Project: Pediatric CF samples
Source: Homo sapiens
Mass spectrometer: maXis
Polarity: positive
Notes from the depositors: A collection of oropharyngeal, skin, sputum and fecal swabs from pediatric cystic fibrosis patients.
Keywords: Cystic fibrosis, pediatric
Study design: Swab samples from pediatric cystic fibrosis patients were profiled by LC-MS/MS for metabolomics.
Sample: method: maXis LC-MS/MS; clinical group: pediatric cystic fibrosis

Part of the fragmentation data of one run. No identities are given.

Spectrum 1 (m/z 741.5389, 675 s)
<peaks>
peak 739.5973 / 100
peak 157.1218 / 82
peak 233.1742 / 65
peak 505.3273 / 50
peak 621.4104 / 41
peak 302.2015 / 40
peak 544.5046 / 40
peak 159.1371 / 39
peak 737.5032 / 37
peak 117.0929 / 33
peak 679.4637 / 32
peak 407.2969 / 32
peak 360.2475 / 32
peak 186.1295 / 30
</peaks>

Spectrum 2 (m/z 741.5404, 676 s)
<peaks>
peak 741.5452 / 100
peak 739.6077 / 31
peak 175.1325 / 22
peak 244.1606 / 21
peak 309.2788 / 20
peak 157.1191 / 17
peak 621.4087 / 15
peak 739.5067 / 15
peak 186.1262 / 12
peak 738.6144 / 12
peak 331.2155 / 11
peak 737.5912 / 11
peak 447.3020 / 11
peak 505.3331 / 11
</peaks>

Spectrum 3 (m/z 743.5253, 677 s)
<peaks>
peak 309.2773 / 100
peak 741.5333 / 56
peak 310.2832 / 16
peak 467.3027 / 14
peak 739.5912 / 13
peak 563.3877 / 12
peak 740.5853 / 10
peak 447.2995 / 9
peak 583.3987 / 9
peak 679.4644 / 8
peak 175.1309 / 8
peak 309.3376 / 7
peak 621.4319 / 7
peak 87.0493 / 7
</peaks>

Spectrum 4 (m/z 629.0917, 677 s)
<peaks>
peak 283.2617 / 100
peak 629.0959 / 36
peak 505.3282 / 29
peak 626.5020 / 22
peak 117.0894 / 21
peak 621.4090 / 20
peak 323.2585 / 20
peak 389.2519 / 20
peak 307.2594 / 19
peak 447.2948 / 18
peak 627.4642 / 17
peak 625.4968 / 16
peak 175.1301 / 15
peak 563.3730 / 15
</peaks>

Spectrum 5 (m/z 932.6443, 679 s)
<peaks>
peak 932.6446 / 100
peak 929.6638 / 99
peak 930.1656 / 57
peak 929.1597 / 41
peak 157.1217 / 39
peak 186.1230 / 38
peak 175.1321 / 35
peak 215.1442 / 31
peak 679.4568 / 30
peak 273.1865 / 29
peak 244.1633 / 26
peak 737.5062 / 25
peak 447.2899 / 24
peak 930.6453 / 23
</peaks>

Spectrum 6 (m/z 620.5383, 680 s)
<peaks>
peak 227.1993 / 100
peak 307.1863 / 33
peak 228.2026 / 16
peak 333.2036 / 11
peak 447.2947 / 10
peak 117.0894 / 9
peak 211.0932 / 9
peak 505.3361 / 8
peak 445.2668 / 8
peak 195.1168 / 8
peak 117.0794 / 8
peak 305.1750 / 7
peak 331.2117 / 7
peak 563.3763 / 7
</peaks>

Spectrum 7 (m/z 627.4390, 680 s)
<peaks>
peak 625.4976 / 100
peak 117.0897 / 52
peak 447.2896 / 49
peak 505.3329 / 47
peak 175.1311 / 43
peak 621.4175 / 39
peak 233.1720 / 39
peak 389.2502 / 35
peak 323.2557 / 33
peak 563.3713 / 32
peak 157.1205 / 31
peak 622.4223 / 24
peak 448.2940 / 20
peak 313.1961 / 19
</peaks>

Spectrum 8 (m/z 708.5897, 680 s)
<peaks>
peak 227.1982 / 100
peak 708.5816 / 58
peak 365.1333 / 41
peak 228.2012 / 16
peak 283.2599 / 6
peak 366.1378 / 6
peak 312.2998 / 5
peak 361.2343 / 3
peak 311.2874 / 3
peak 223.1307 / 3
peak 705.5106 / 3
peak 255.2312 / 3
peak 243.0957 / 2
peak 706.5454 / 2
</peaks>

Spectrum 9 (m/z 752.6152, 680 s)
<peaks>
peak 227.1969 / 100
peak 752.6078 / 92
peak 311.2887 / 28
peak 228.2010 / 10
peak 283.2603 / 8
peak 469.2856 / 8
peak 179.1039 / 7
peak 177.1127 / 7
peak 195.1362 / 6
peak 749.5643 / 6
peak 411.3572 / 6
peak 497.3578 / 6
peak 312.2982 / 6
peak 309.2702 / 5
</peaks>

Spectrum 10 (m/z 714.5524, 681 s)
<peaks>
peak 714.5547 / 100
peak 323.2565 / 17
peak 711.5425 / 14
peak 401.2237 / 12
peak 712.5130 / 9
peak 227.1939 / 8
peak 710.5952 / 7
peak 403.2030 / 7
peak 431.2701 / 7
peak 309.2693 / 7
peak 276.2360 / 7
peak 80.0475 / 6
peak 229.2058 / 5
peak 207.1001 / 5
</peaks>

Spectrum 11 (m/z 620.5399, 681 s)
<peaks>
peak 227.1991 / 100
peak 307.1876 / 19
peak 620.5383 / 15
peak 319.1866 / 12
peak 618.4446 / 11
peak 228.2012 / 9
peak 308.1851 / 9
peak 389.2491 / 8
peak 175.1357 / 8
peak 364.2641 / 8
peak 617.4622 / 8
peak 618.7431 / 8
peak 233.1848 / 8
peak 209.0765 / 7
</peaks>

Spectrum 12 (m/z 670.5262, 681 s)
<peaks>
peak 670.5281 / 100
peak 668.5261 / 20
peak 323.2521 / 20
peak 307.2592 / 19
peak 667.4837 / 18
peak 325.1985 / 16
peak 387.2476 / 11
peak 385.2286 / 11
peak 384.2213 / 9
peak 343.2212 / 8
peak 388.2452 / 7
peak 667.5724 / 7
peak 383.2188 / 7
peak 631.4174 / 6
</peaks>

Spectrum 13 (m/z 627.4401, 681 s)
<peaks>
peak 625.4955 / 100
peak 505.3364 / 60
peak 447.2884 / 55
peak 117.0904 / 54
peak 233.1740 / 42
peak 621.4146 / 41
peak 563.3770 / 35
peak 175.1317 / 33
peak 389.2512 / 33
peak 307.2633 / 25
peak 291.2143 / 22
peak 380.2425 / 19
peak 186.1244 / 18
peak 157.1219 / 18
</peaks>

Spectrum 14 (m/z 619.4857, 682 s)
<peaks>
peak 227.1985 / 100
peak 619.4875 / 27
peak 617.4714 / 17
peak 228.2016 / 16
peak 175.1328 / 9
peak 117.0900 / 7
peak 447.2890 / 7
peak 307.1830 / 6
peak 233.1756 / 6
peak 563.3822 / 5
peak 319.1863 / 5
peak 395.3696 / 5
peak 157.1210 / 4
peak 438.2974 / 4
</peaks>

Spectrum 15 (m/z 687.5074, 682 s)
<peaks>
peak 401.2278 / 100
peak 685.4980 / 66
peak 402.2314 / 15
peak 687.5136 / 9
peak 403.2439 / 9
peak 283.2593 / 4
peak 429.2631 / 4
peak 317.1649 / 4
peak 684.5748 / 3
peak 284.2620 / 3
peak 375.2627 / 3
peak 295.1902 / 2
peak 254.2203 / 2
peak 159.1208 / 2
</peaks>

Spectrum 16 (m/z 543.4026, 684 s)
<peaks>
peak 259.1294 / 100
peak 543.3961 / 41
peak 260.1293 / 24
peak 235.1278 / 17
peak 443.3399 / 11
peak 261.1454 / 10
peak 323.2637 / 10
peak 295.9005 / 8
peak 150.1316 / 8
peak 290.9661 / 8
peak 104.0032 / 7
peak 187.1167 / 6
peak 486.3790 / 6
peak 541.4099 / 6
</peaks>

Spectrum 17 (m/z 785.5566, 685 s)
<peaks>
peak 785.5552 / 100
peak 783.5591 / 33
peak 501.2858 / 31
peak 783.6296 / 30
peak 184.0737 / 30
peak 309.2789 / 17
peak 175.1317 / 16
peak 783.8687 / 14
peak 680.4603 / 14
peak 782.6426 / 13
peak 766.9816 / 12
peak 119.0821 / 11
peak 273.1971 / 10
peak 781.6005 / 10
</peaks>

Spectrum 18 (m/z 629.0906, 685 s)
<peaks>
peak 283.2612 / 100
peak 629.0931 / 48
peak 626.5017 / 41
peak 625.4951 / 35
peak 447.2905 / 22
peak 117.0909 / 22
peak 389.2483 / 18
peak 627.4592 / 18
peak 307.2582 / 15
peak 621.4138 / 14
peak 323.2559 / 13
peak 175.1334 / 13
peak 380.2438 / 13
peak 505.3293 / 12
</peaks>

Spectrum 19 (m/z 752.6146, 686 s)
<peaks>
peak 752.6118 / 100
peak 227.1988 / 99
peak 228.2012 / 22
peak 749.5595 / 15
peak 750.5458 / 9
peak 151.1139 / 9
peak 411.3687 / 7
peak 469.2867 / 6
peak 375.2242 / 6
peak 283.2525 / 5
peak 309.2821 / 5
peak 696.7241 / 5
peak 572.5445 / 5
peak 389.3132 / 5
</peaks>

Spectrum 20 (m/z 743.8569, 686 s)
<peaks>
peak 309.2764 / 100
peak 741.5785 / 34
peak 505.3285 / 28
peak 233.1747 / 27
peak 737.4967 / 19
peak 117.0917 / 19
peak 389.2502 / 18
peak 409.2622 / 17
peak 563.3657 / 16
peak 115.0752 / 15
peak 438.2859 / 15
peak 175.1358 / 15
peak 467.3048 / 15
peak 740.5933 / 14
</peaks>

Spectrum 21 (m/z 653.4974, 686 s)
<peaks>
peak 337.1028 / 100
peak 653.4941 / 36
peak 338.1082 / 19
peak 339.1080 / 7
peak 629.0900 / 5
peak 367.2173 / 4
peak 651.5472 / 3
peak 651.5065 / 3
peak 628.7516 / 3
peak 337.1870 / 3
peak 309.2790 / 3
peak 365.1325 / 3
peak 369.2032 / 3
peak 281.1859 / 2
</peaks>

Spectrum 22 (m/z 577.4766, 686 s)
<peaks>
peak 227.1968 / 100
peak 577.4777 / 34
peak 575.4567 / 18
peak 365.1334 / 16
peak 575.4047 / 9
peak 183.1014 / 8
peak 575.5043 / 7
peak 133.1004 / 7
peak 291.1949 / 7
peak 228.2028 / 6
peak 366.1375 / 6
peak 263.1660 / 6
peak 574.4571 / 5
peak 291.1629 / 5
</peaks>

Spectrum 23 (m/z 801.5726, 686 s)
<peaks>
peak 799.6102 / 100
peak 447.2883 / 58
peak 599.4536 / 58
peak 799.5356 / 49
peak 583.3870 / 41
peak 443.3382 / 37
peak 365.1385 / 36
peak 517.3496 / 29
peak 573.3939 / 28
peak 554.3675 / 27
peak 675.3955 / 26
peak 331.2045 / 26
peak 227.2028 / 25
peak 309.2722 / 25
</peaks>

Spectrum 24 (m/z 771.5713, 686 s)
<peaks>
peak 769.6163 / 100
peak 769.5501 / 43
peak 487.3007 / 39
peak 768.5718 / 22
peak 485.2834 / 20
peak 488.2997 / 20
peak 767.5797 / 15
peak 768.6119 / 14
peak 489.2794 / 13
peak 227.1255 / 9
peak 705.6271 / 9
peak 169.1211 / 9
peak 236.1669 / 8
peak 411.3510 / 8
</peaks>

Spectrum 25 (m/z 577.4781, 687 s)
<peaks>
peak 227.1992 / 100
peak 577.4763 / 88
peak 575.4623 / 25
peak 321.2370 / 21
peak 183.1016 / 21
peak 575.4124 / 18
peak 165.0883 / 14
peak 228.2017 / 13
peak 575.3642 / 10
peak 319.2261 / 9
peak 291.1969 / 8
peak 229.2010 / 8
peak 168.0352 / 8
peak 172.1176 / 7
</peaks>

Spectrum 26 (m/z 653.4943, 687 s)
<peaks>
peak 337.1029 / 100
peak 653.4954 / 29
peak 338.1053 / 22
peak 339.1085 / 4
peak 651.5062 / 4
peak 343.2230 / 3
peak 111.0811 / 3
peak 395.2528 / 3
peak 628.7581 / 3
peak 517.3583 / 3
peak 367.2228 / 2
peak 629.0847 / 2
</peaks>

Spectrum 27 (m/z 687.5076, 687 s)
<peaks>
peak 401.2281 / 100
peak 685.5000 / 58
peak 402.2300 / 23
peak 687.5043 / 12
peak 403.2462 / 5
peak 283.2613 / 3
peak 684.5005 / 2
peak 683.5453 / 2
peak 339.3221 / 2
peak 375.2115 / 2
</peaks>

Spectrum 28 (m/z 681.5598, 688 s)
<peaks>
peak 681.5620 / 100
peak 365.1336 / 54
peak 401.2299 / 27
peak 337.1026 / 26
peak 361.2350 / 11
peak 366.1392 / 10
peak 679.5442 / 6
peak 297.1681 / 5
peak 283.2620 / 5
peak 338.1066 / 4
peak 183.1018 / 4
peak 678.5415 / 4
peak 279.1558 / 4
peak 343.2236 / 4
</peaks>

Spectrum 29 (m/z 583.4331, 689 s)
<peaks>
peak 581.4750 / 100
peak 299.1598 / 21
peak 583.4293 / 9
peak 301.1687 / 7
peak 303.1989 / 7
peak 239.1431 / 6
peak 297.1561 / 5
peak 283.2644 / 4
peak 125.0956 / 4
peak 89.0562 / 4
peak 300.1624 / 4
peak 307.2606 / 4
peak 275.1653 / 4
peak 317.2547 / 4
</peaks>

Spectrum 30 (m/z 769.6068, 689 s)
<peaks>
peak 769.6151 / 100
peak 767.6026 / 56
peak 485.2886 / 25
peak 487.3004 / 18
peak 455.3040 / 16
peak 765.6105 / 14
peak 405.2943 / 10
peak 497.3437 / 9
peak 369.2143 / 9
peak 766.5942 / 8
peak 369.2375 / 8
peak 625.4831 / 7
peak 563.3888 / 7
peak 709.4982 / 7
</peaks>

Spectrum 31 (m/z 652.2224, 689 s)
<peaks>
peak 337.1032 / 100
peak 338.1078 / 21
peak 649.5371 / 3
peak 629.0992 / 3
peak 650.4943 / 3
peak 649.4777 / 2
peak 636.5814 / 2
peak 339.1020 / 2
</peaks>

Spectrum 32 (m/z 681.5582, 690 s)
<peaks>
peak 681.5598 / 100
peak 365.1344 / 55
peak 401.2272 / 34
peak 337.1028 / 21
peak 366.1356 / 18
peak 361.2335 / 11
peak 679.5474 / 10
peak 153.0914 / 7
peak 279.1570 / 7
peak 297.1663 / 6
peak 284.2639 / 6
peak 283.2597 / 5
peak 338.1078 / 5
peak 151.1097 / 5
</peaks>

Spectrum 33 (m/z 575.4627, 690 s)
<peaks>
peak 227.1985 / 100
peak 575.4618 / 39
peak 319.2221 / 16
peak 228.2020 / 15
peak 289.1794 / 14
peak 573.4437 / 12
peak 261.1102 / 9
peak 337.1046 / 6
peak 133.0846 / 6
peak 291.1853 / 6
peak 133.1020 / 6
peak 338.1144 / 6
peak 275.1567 / 5
peak 89.0600 / 4
</peaks>

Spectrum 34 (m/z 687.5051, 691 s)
<peaks>
peak 401.2288 / 100
peak 685.5020 / 72
peak 402.2303 / 28
peak 687.5058 / 13
peak 403.2322 / 11
peak 283.2542 / 4
peak 249.1116 / 4
peak 684.4766 / 4
peak 119.0849 / 4
peak 684.5650 / 4
peak 684.5288 / 3
peak 319.1946 / 3
peak 375.2387 / 3
peak 411.3568 / 3
</peaks>

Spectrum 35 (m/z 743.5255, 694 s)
<peaks>
peak 309.2777 / 100
peak 447.2925 / 31
peak 233.1771 / 30
peak 175.1338 / 29
peak 743.5314 / 26
peak 157.1200 / 25
peak 563.3773 / 24
peak 117.0919 / 23
peak 741.5720 / 23
peak 389.2508 / 21
peak 679.4601 / 21
peak 676.5916 / 19
peak 741.5306 / 17
peak 737.4962 / 16
</peaks>

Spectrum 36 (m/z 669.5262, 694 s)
<peaks>
peak 669.5249 / 100
peak 385.2345 / 9
peak 667.4839 / 9
peak 227.1989 / 6
peak 666.5721 / 6
peak 389.2262 / 6
peak 325.1967 / 6
peak 365.1387 / 5
peak 387.2582 / 5
peak 383.2102 / 5
peak 123.0836 / 4
peak 151.1080 / 4
peak 667.5681 / 3
peak 600.4650 / 3
</peaks>

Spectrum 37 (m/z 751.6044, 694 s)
<peaks>
peak 751.6065 / 100
peak 309.2791 / 25
peak 310.2808 / 22
peak 227.1995 / 22
peak 311.2882 / 11
peak 749.5436 / 9
peak 748.5996 / 8
peak 469.2937 / 6
peak 409.2674 / 5
peak 353.2259 / 5
peak 159.1127 / 5
peak 213.1698 / 4
peak 283.2636 / 4
peak 471.3077 / 4
</peaks>

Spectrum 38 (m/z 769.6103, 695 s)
<peaks>
peak 769.6083 / 100
peak 767.5851 / 42
peak 767.6092 / 39
peak 485.2828 / 20
peak 766.5878 / 19
peak 487.3008 / 17
peak 227.2028 / 12
peak 284.2683 / 12
peak 633.5153 / 12
peak 423.3525 / 10
peak 455.3090 / 10
peak 766.6470 / 10
peak 445.3428 / 9
peak 484.2675 / 9
</peaks>

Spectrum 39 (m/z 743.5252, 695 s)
<peaks>
peak 309.2796 / 100
peak 175.1353 / 62
peak 117.0889 / 45
peak 447.2936 / 45
peak 233.1715 / 44
peak 389.2466 / 38
peak 505.3350 / 38
peak 157.1213 / 37
peak 215.1630 / 37
peak 621.4151 / 36
peak 737.4974 / 36
peak 563.3719 / 35
peak 676.5767 / 32
peak 186.1199 / 30
</peaks>

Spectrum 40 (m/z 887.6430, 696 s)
<peaks>
peak 887.6436 / 100
peak 885.6858 / 22
peak 885.6213 / 21
peak 337.0963 / 12
peak 884.6709 / 12
peak 365.1374 / 10
peak 255.2306 / 9
peak 884.7240 / 9
peak 99.0696 / 8
peak 171.0934 / 8
peak 279.2251 / 8
peak 123.1196 / 8
peak 269.2195 / 8
peak 553.3949 / 8
</peaks>

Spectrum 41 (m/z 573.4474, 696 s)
<peaks>
peak 227.1988 / 100
peak 291.1922 / 38
peak 261.1433 / 35
peak 573.4487 / 18
peak 261.1075 / 11
peak 319.2226 / 10
peak 571.4310 / 8
peak 228.2066 / 7
peak 365.1327 / 7
peak 337.1032 / 7
peak 95.0930 / 6
peak 159.1194 / 6
peak 570.3596 / 6
peak 153.1294 / 5
</peaks>

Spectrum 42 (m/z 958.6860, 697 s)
<peaks>
peak 958.6924 / 100
peak 955.7023 / 35
peak 956.7502 / 34
peak 273.1841 / 24
peak 291.2115 / 21
peak 175.1352 / 21
peak 389.2658 / 20
peak 233.1734 / 18
peak 215.1622 / 17
peak 956.2094 / 17
peak 244.1655 / 14
peak 621.4195 / 14
peak 115.0770 / 14
peak 360.2462 / 13
</peaks>

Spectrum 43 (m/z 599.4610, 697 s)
<peaks>
peak 343.2184 / 100
peak 599.4619 / 45
peak 319.1835 / 38
peak 317.1735 / 17
peak 303.2046 / 12
peak 344.2212 / 12
peak 137.1379 / 12
peak 597.4349 / 11
peak 159.1145 / 11
peak 371.1978 / 11
peak 259.1707 / 10
peak 597.4814 / 10
peak 111.1122 / 10
peak 261.1909 / 10
</peaks>

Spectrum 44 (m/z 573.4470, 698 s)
<peaks>
peak 227.2002 / 100
peak 261.1460 / 42
peak 319.2241 / 8
peak 228.2064 / 7
peak 262.1460 / 7
peak 233.1173 / 6
peak 292.1926 / 6
peak 280.2328 / 5
peak 167.1078 / 5
peak 337.1081 / 5
peak 291.1944 / 4
peak 261.1154 / 3
peak 571.4296 / 3
peak 265.1381 / 3
</peaks>

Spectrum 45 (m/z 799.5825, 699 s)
<peaks>
peak 796.6281 / 100
peak 797.6161 / 52
peak 797.5678 / 44
peak 795.6333 / 41
peak 505.3329 / 32
peak 233.1747 / 31
peak 175.1353 / 28
peak 795.5839 / 28
peak 117.0900 / 18
peak 248.1625 / 17
peak 447.2939 / 17
peak 735.4502 / 16
peak 337.1055 / 16
peak 797.4202 / 16
</peaks>

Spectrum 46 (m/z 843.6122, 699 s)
<peaks>
peak 843.6185 / 100
peak 664.6184 / 34
peak 682.6345 / 22
peak 646.6129 / 22
peak 841.6436 / 18
peak 280.2607 / 15
peak 839.6628 / 14
peak 248.1532 / 11
peak 226.9509 / 11
peak 841.5676 / 11
peak 840.6279 / 10
peak 277.2153 / 10
peak 683.6261 / 9
peak 591.3655 / 9
</peaks>

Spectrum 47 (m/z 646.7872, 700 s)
<peaks>
peak 337.1025 / 100
peak 175.1331 / 99
peak 621.4169 / 68
peak 447.2911 / 67
peak 505.3328 / 59
peak 233.1755 / 56
peak 117.0903 / 49
peak 563.3776 / 47
peak 643.4882 / 40
peak 389.2567 / 38
peak 186.1225 / 36
peak 619.4016 / 36
peak 438.2890 / 34
peak 291.2117 / 33
</peaks>

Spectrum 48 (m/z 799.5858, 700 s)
<peaks>
peak 799.5893 / 100
peak 797.6063 / 37
peak 797.5602 / 29
peak 795.6364 / 25
peak 796.6332 / 23
peak 795.5443 / 22
peak 99.0816 / 15
peak 491.3786 / 15
peak 233.1737 / 13
peak 410.2685 / 13
peak 115.0788 / 11
peak 737.4938 / 11
peak 273.1772 / 10
peak 136.0908 / 10
</peaks>

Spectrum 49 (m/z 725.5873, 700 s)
<peaks>
peak 725.5873 / 100
peak 723.5678 / 59
peak 227.1969 / 22
peak 377.2277 / 15
peak 151.1121 / 14
peak 143.1083 / 14
peak 359.2358 / 14
peak 443.2817 / 11
peak 133.0870 / 11
peak 722.5800 / 11
peak 412.2887 / 10
peak 469.2863 / 10
peak 413.2694 / 10
peak 386.2388 / 10
</peaks>

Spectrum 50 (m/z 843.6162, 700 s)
<peaks>
peak 843.6186 / 100
peak 841.6168 / 23
peak 841.6739 / 17
peak 665.6307 / 17
peak 683.6361 / 17
peak 280.2596 / 14
peak 664.6306 / 14
peak 226.9488 / 11
peak 564.4105 / 9
peak 840.6285 / 9
peak 682.6395 / 9
peak 646.6085 / 9
peak 438.2674 / 8
peak 119.1095 / 8
</peaks>

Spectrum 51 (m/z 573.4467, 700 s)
<peaks>
peak 227.1998 / 100
peak 261.1421 / 30
peak 573.4472 / 16
peak 291.1900 / 10
peak 365.1345 / 7
peak 337.1015 / 6
peak 262.1463 / 5
peak 261.1113 / 5
peak 283.2631 / 5
peak 228.2045 / 4
peak 255.2247 / 3
peak 287.1704 / 3
peak 233.1133 / 3
peak 123.1201 / 3
</peaks>

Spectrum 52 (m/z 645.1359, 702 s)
<peaks>
peak 175.1319 / 100
peak 389.2470 / 95
peak 505.3322 / 94
peak 621.4180 / 90
peak 447.2937 / 72
peak 117.0900 / 67
peak 233.1716 / 63
peak 643.4801 / 61
peak 506.3419 / 48
peak 291.2148 / 45
peak 622.4229 / 42
peak 115.0767 / 38
peak 380.2409 / 38
peak 563.3801 / 37
</peaks>

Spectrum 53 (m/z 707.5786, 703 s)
<peaks>
peak 707.5789 / 100
peak 365.1354 / 55
peak 311.2935 / 14
peak 366.1422 / 11
peak 310.2797 / 9
peak 705.5151 / 9
peak 309.2785 / 5
peak 367.1483 / 4
peak 226.9496 / 4
peak 361.2332 / 4
peak 704.5234 / 3
peak 227.2031 / 3
peak 179.1029 / 3
peak 145.1010 / 2
</peaks>

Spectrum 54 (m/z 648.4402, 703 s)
<peaks>
peak 337.1044 / 100
peak 648.4367 / 33
peak 338.1050 / 14
peak 447.2900 / 14
peak 505.3344 / 14
peak 389.2481 / 14
peak 621.4174 / 12
peak 175.1312 / 10
peak 646.4542 / 10
peak 438.2853 / 9
peak 645.4878 / 9
peak 563.3769 / 8
peak 646.5016 / 8
peak 117.0897 / 7
</peaks>

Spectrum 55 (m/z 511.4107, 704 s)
<peaks>
peak 227.1398 / 100
peak 511.4124 / 50
peak 422.4671 / 26
peak 228.1480 / 16
peak 203.1035 / 9
peak 184.8944 / 8
peak 240.2649 / 7
peak 163.1415 / 7
peak 119.0844 / 7
peak 283.1617 / 7
peak 283.2929 / 7
peak 261.1054 / 7
peak 164.9180 / 7
peak 267.1547 / 7
</peaks>

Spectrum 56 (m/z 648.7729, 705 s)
<peaks>
peak 337.1026 / 100
peak 648.7721 / 19
peak 447.2923 / 14
peak 563.3754 / 13
peak 389.2523 / 10
peak 467.3098 / 10
peak 338.1034 / 10
peak 621.4184 / 10
peak 409.2636 / 8
peak 505.3373 / 7
peak 331.2110 / 7
peak 186.1248 / 7
peak 438.7871 / 7
peak 448.2929 / 7
</peaks>

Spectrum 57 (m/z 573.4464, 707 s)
<peaks>
peak 227.2012 / 100
peak 233.1137 / 64
peak 291.1974 / 48
peak 573.4513 / 23
peak 337.1045 / 13
peak 234.1185 / 10
peak 262.1482 / 10
peak 177.1154 / 9
peak 263.1664 / 8
peak 261.1117 / 8
peak 283.2642 / 7
peak 261.1457 / 7
peak 95.0500 / 7
peak 338.1148 / 6
</peaks>

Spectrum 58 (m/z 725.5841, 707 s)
<peaks>
peak 725.5826 / 100
peak 723.5790 / 44
peak 283.2643 / 31
peak 185.1327 / 18
peak 227.2009 / 18
peak 385.2375 / 13
peak 284.2657 / 12
peak 441.2551 / 10
peak 206.0914 / 9
peak 417.2202 / 9
peak 722.5981 / 9
peak 151.1123 / 9
peak 398.3846 / 9
peak 415.2163 / 9
</peaks>

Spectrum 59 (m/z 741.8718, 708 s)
<peaks>
peak 233.1723 / 100
peak 175.1326 / 57
peak 291.2174 / 55
peak 447.2949 / 53
peak 737.5002 / 44
peak 739.5969 / 42
peak 679.4572 / 40
peak 438.2869 / 38
peak 563.3787 / 37
peak 186.1228 / 36
peak 117.0918 / 35
peak 676.5815 / 31
peak 157.1232 / 31
peak 621.4108 / 29
</peaks>

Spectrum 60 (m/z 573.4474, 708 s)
<peaks>
peak 227.2023 / 100
peak 233.1147 / 34
peak 573.4547 / 30
peak 291.1884 / 19
peak 261.1449 / 9
peak 263.1656 / 8
peak 261.1061 / 7
peak 234.1165 / 7
peak 283.2616 / 6
peak 205.0423 / 6
peak 85.0669 / 5
peak 227.2580 / 5
peak 365.1382 / 4
peak 189.1908 / 4
</peaks>
